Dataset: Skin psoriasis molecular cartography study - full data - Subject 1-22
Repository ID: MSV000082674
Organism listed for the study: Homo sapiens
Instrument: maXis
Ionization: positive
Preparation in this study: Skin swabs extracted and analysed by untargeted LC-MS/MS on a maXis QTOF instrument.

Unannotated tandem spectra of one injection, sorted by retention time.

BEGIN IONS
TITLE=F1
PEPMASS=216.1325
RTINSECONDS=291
105.0531 96
106.0578 96
111.1195 85
159.0221 100
172.0773 87
195.1126 79
196.9831 66
END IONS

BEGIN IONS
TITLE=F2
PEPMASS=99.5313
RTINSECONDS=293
88.2392 9
91.0303 31
97.0051 12
97.2421 11
99.5324 100
END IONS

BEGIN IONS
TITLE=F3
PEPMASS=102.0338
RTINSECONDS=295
88.0255 100
88.0992 14
92.0002 16
97.0129 44
97.0325 40
100.0358 40
END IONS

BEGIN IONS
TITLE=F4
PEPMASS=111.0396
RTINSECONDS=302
79.0183 50
87.0092 53
88.0243 100
99.0136 41
99.9206 9
99.9464 28
END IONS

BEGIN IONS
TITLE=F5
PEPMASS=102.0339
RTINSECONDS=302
79.0183 24
88.0220 100
91.0265 26
91.0398 5
97.0287 44
END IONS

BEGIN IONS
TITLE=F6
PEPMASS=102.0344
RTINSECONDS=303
79.0200 43
88.0216 57
97.0247 100
100.0319 50
END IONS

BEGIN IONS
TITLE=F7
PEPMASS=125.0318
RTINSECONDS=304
113.0327 8
125.0324 100
END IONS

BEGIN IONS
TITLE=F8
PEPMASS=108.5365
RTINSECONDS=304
87.0036 100
97.5148 27
98.5100 92
99.0798 7
END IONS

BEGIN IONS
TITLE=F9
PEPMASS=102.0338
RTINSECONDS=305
88.0243 100
88.0675 16
91.0285 46
97.0313 43
END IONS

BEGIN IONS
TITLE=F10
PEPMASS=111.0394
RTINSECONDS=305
79.0148 57
87.0036 100
88.0242 62
96.0091 66
99.0106 39
108.0171 48
111.0358 52
END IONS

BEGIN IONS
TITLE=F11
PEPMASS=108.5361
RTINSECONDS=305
79.0554 49
104.0136 100
END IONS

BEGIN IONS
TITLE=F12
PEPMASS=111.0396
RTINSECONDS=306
79.0165 28
87.0054 91
99.0133 100
106.0345 91
END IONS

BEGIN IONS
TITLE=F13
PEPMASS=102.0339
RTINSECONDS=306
79.0159 86
84.9575 27
87.9817 52
88.0232 100
88.1216 9
97.0267 55
END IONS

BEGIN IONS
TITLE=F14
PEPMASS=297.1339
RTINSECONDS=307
105.0663 26
121.0666 20
123.1183 14
133.0014 17
133.0647 100
133.1573 5
134.0678 62
135.0774 15
135.0982 13
147.0623 8
151.0768 22
165.0521 17
182.1133 14
184.0231 6
191.0327 19
253.0871 4
255.2264 10
279.1263 24
297.1328 36
END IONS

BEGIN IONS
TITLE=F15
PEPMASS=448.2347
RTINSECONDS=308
133.0657 95
134.0724 19
147.0671 14
151.0682 15
157.0503 13
194.9848 14
198.0895 16
258.8182 15
273.1077 12
279.1197 12
280.9860 12
281.1227 9
297.1335 100
298.1374 50
300.9217 9
320.8850 9
337.1066 17
391.0852 13
413.2125 16
431.2045 28
432.2086 12
433.2135 12
END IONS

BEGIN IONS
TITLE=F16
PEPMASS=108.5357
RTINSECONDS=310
97.5147 24
98.5130 100
98.5363 25
98.6646 28
98.6824 16
END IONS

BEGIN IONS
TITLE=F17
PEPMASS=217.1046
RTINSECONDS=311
150.9546 26
184.0258 32
194.9821 31
195.0959 26
201.1115 19
211.1777 3
217.1045 100
END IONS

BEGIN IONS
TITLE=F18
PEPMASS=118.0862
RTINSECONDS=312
111.3816 19
118.0857 100
END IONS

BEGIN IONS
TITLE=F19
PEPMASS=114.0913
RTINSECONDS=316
96.0773 16
114.0906 100
END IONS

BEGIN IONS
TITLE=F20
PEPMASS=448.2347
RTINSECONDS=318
111.0401 41
133.0654 100
135.0822 50
136.8695 17
167.8995 5
177.0679 6
197.1396 64
279.1367 27
283.8328 43
293.1143 36
297.1319 75
298.1429 78
306.8828 47
313.1165 45
332.1429 14
353.0814 32
377.0069 41
378.9006 40
397.2110 45
413.2293 29
420.8329 41
END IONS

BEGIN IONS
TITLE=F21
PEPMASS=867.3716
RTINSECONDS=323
227.1829 5
266.0482 7
369.2959 4
437.1987 6
437.2254 5
438.1990 5
450.9102 6
452.5326 4
453.1682 100
453.2300 5
454.1716 34
455.1679 28
456.1730 11
736.1348 5
846.5078 5
END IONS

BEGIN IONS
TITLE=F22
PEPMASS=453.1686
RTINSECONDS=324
123.0412 44
131.0691 35
198.9497 25
327.0721 30
337.9650 24
372.2242 26
373.2566 19
373.2874 20
434.2036 27
435.1071 21
437.1912 29
453.1743 100
END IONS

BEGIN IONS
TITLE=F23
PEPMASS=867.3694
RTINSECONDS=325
75.0680 16
121.0645 15
278.9603 14
428.1473 16
437.1906 10
438.2054 11
453.1687 100
453.2276 14
454.1658 39
455.1702 14
455.1757 14
455.2402 14
466.7754 17
479.3313 14
489.5875 11
543.7709 16
608.3248 10
663.7978 14
672.3891 10
849.8994 13
852.0508 10
852.9911 13
END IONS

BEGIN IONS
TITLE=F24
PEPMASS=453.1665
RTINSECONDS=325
82.9429 38
123.1205 35
163.0660 27
173.0670 47
203.0756 36
214.1928 27
233.0813 22
251.7700 15
265.0080 33
274.7100 27
277.9485 17
278.1772 49
315.1279 34
344.9772 24
350.8953 24
352.9389 41
387.0542 26
421.6891 44
436.2393 29
437.2156 28
451.1502 22
453.1681 100
END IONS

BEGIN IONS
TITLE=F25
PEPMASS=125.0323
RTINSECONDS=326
83.0569 46
125.0283 100
END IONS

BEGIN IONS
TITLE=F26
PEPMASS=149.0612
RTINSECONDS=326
116.0065 42
126.9705 51
131.9282 42
149.0603 100
END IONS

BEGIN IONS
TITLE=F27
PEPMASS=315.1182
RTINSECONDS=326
93.0691 53
104.0073 35
105.0307 53
140.0693 52
140.9577 32
149.0602 100
183.1233 5
203.1775 12
233.0660 45
245.0431 42
251.0827 15
281.1358 26
287.1070 38
297.1915 35
310.0804 36
END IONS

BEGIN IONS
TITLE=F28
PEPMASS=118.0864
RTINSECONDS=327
100.0199 16
118.0858 100
END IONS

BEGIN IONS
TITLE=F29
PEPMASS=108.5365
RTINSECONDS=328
90.9473 47
98.0134 48
98.5098 100
END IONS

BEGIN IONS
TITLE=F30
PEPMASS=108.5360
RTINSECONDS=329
90.9430 19
96.0070 23
97.5147 36
98.5124 100
END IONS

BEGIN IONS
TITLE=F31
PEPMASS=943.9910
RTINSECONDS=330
375.2060 16
492.8878 14
497.9852 18
502.8860 13
503.2560 14
524.7351 12
525.1177 16
527.9048 12
552.2455 8
567.6417 33
602.8459 11
623.7141 12
677.9630 10
758.8138 11
800.7386 23
812.5445 11
841.1711 20
889.8133 11
899.1120 17
906.6743 10
940.7858 11
943.9888 100
END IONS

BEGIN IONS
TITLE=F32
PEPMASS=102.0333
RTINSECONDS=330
78.9122 14
79.0624 17
80.0376 55
88.0222 100
97.0296 58
END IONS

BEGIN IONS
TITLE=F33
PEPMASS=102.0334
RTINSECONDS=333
79.0221 63
88.0218 100
97.0265 46
100.0337 41
END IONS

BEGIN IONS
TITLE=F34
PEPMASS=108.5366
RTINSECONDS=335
86.9998 10
88.0488 16
98.5113 100
106.0324 43
106.7542 39
END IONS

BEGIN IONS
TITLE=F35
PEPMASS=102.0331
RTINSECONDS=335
79.0195 60
88.0224 100
91.0265 17
97.0288 28
97.8527 23
END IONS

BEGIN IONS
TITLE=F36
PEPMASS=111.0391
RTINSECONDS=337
87.0035 92
88.0224 55
96.0094 63
97.0290 100
98.0101 54
99.0099 89
100.0287 61
100.0477 22
END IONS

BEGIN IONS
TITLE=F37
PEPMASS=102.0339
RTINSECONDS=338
79.0175 43
88.0241 100
90.0146 11
97.0285 33
98.0358 7
END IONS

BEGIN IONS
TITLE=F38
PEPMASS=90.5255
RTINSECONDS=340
79.0148 29
88.0243 100
88.5271 40
END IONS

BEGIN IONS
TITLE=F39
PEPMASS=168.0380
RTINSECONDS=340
79.0572 56
97.9906 32
118.9978 58
125.9899 50
151.0135 100
152.9201 29
168.0386 42
END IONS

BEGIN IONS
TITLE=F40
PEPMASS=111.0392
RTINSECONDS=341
79.0183 22
84.0857 24
87.9966 22
88.0219 100
88.1178 29
97.0282 63
99.0135 88
108.0191 22
END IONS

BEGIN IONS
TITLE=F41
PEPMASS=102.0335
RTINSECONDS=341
79.0176 99
88.0249 100
89.0252 44
90.0184 53
91.0739 15
97.0278 92
98.0259 24
END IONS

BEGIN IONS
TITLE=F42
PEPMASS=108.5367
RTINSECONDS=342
87.0035 100
89.0609 93
96.0110 87
END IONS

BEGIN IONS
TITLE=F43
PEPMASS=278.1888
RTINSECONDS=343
90.9829 43
91.0530 65
98.1027 49
117.0711 47
149.0240 43
154.9300 65
162.0978 35
179.0812 43
190.9696 55
191.0878 17
200.9566 35
210.0699 18
278.1870 100
END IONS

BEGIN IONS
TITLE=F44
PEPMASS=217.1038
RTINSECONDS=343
90.9772 19
151.9332 13
153.8111 29
159.0046 20
196.0301 21
202.0797 19
204.0798 20
217.1065 100
END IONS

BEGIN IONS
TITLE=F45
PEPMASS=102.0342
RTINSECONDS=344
79.0178 100
97.0274 56
100.0339 42
END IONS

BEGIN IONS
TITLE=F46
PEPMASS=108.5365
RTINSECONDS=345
87.0055 93
96.0091 100
97.0991 53
98.1205 61
99.1273 49
END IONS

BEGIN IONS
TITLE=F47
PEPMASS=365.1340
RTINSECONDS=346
187.9844 21
191.1951 33
224.8995 40
230.0927 45
279.2197 24
285.8457 35
287.9266 50
311.0655 37
325.2697 5
339.0146 32
340.9170 31
345.1142 35
363.2277 31
365.1385 100
END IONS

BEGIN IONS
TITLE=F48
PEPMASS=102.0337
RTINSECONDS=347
75.9561 24
79.0186 22
84.9576 13
88.0234 97
88.0825 4
89.0254 31
97.0288 100
97.0620 4
98.0319 25
END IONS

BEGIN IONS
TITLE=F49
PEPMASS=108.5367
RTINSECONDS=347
97.5110 46
98.5099 100
99.5276 43
END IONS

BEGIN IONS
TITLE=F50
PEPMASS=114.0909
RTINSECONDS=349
82.5343 44
106.0651 4
114.0928 100
END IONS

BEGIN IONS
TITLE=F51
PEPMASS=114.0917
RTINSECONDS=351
96.9718 21
114.0914 100
END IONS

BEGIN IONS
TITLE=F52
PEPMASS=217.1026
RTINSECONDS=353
115.9573 48
170.0829 27
174.9604 37
193.9259 34
199.1345 35
217.1043 100
END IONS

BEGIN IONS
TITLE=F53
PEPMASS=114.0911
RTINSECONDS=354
100.2447 2
114.0909 100
END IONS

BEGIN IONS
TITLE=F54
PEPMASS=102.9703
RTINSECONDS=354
79.0142 65
88.0230 100
89.1153 9
91.0322 62
97.0275 68
100.0318 61
END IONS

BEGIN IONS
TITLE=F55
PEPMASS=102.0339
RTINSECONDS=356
79.0169 87
84.9575 48
87.0611 31
88.0022 42
88.0216 100
97.0323 90
98.0259 44
END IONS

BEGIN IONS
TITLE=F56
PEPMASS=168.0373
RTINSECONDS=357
109.1045 91
116.0045 38
134.0099 100
151.0134 76
151.9799 82
END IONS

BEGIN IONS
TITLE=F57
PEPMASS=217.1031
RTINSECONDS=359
155.0710 53
171.1397 40
174.8263 14
178.9987 43
183.0912 25
192.9830 31
199.1401 34
212.9929 48
217.1061 100
END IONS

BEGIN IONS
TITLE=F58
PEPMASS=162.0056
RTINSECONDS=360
84.9592 47
125.9869 60
136.9553 39
139.9800 52
143.9941 100
END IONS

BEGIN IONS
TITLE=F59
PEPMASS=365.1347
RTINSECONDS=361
125.0360 59
151.0916 12
159.0950 48
159.1276 28
159.1702 16
193.0081 34
197.1172 38
237.9567 40
253.0178 41
274.9772 47
295.1359 56
296.9419 41
341.8462 36
349.1736 29
352.3495 43
363.2428 10
363.2731 12
365.1321 100
END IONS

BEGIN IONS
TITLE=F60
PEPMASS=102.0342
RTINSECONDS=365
79.0165 76
84.9640 51
87.8867 16
88.0268 100
97.0306 87
END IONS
